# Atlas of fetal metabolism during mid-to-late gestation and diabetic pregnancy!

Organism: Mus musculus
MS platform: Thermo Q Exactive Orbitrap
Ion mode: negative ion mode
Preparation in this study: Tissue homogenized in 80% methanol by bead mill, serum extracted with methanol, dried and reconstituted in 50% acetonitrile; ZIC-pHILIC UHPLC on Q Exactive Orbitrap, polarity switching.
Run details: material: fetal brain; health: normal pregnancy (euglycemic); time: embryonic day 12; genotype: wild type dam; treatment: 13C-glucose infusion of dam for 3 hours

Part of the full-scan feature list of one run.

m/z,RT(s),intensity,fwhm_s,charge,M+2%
313.1175,455,4.2e4,13,-,-
297.9709,455,4.1e4,19,-,-
191.0546,455,3.5e4,37,-,-
337.0394,455,3.1e4,22,-,-
163.0595,455,2.7e4,16,-,-
221.0755,458,1.9e5,25,1,21
130.0400,458,1.6e5,18,-,-
322.0763,458,1.4e5,15,-,-
271.0594,458,1.3e5,15,-,-
217.0814,458,1.1e5,21,-,-
339.0616,458,8.2e4,9,-,-
103.9972,458,8.2e4,430,-,-
168.0228,458,5.8e4,34,-,-
433.0831,458,5.6e4,12,-,-
328.0569,458,5.1e4,12,-,-
193.1063,458,2.1e4,22,-,-
146.0229,461,1.8e5,27,-,-
324.0919,461,1.0e5,21,-,-
328.1262,461,8.8e4,15,-,-
193.0338,461,7.7e4,34,-,-
313.1268,461,7.5e4,15,-,-
162.9561,461,6.9e4,923,-,-
182.9867,461,6.4e4,28,-,-
326.1076,461,5.3e4,12,-,-
295.0921,461,4.6e4,21,-,-
272.0877,461,3.8e4,30,-,-
119.0332,464,1.9e5,74,-,-
264.1076,464,1.8e5,21,-,-
307.1132,464,1.8e5,24,-,-
291.0757,464,1.3e5,21,-,-
444.1699,464,1.2e5,18,-,-
315.0792,464,1.1e5,21,-,-
151.0604,464,1.1e5,12,-,-
263.0078,464,9.9e4,21,-,-
145.0490,464,9.1e4,40,-,-
146.0161,464,7.1e4,30,-,-
316.0824,464,6.4e4,15,-,-
302.0976,464,6.0e4,18,-,-
144.0650,464,5.6e4,24,-,-
317.0858,464,5.6e4,30,-,-
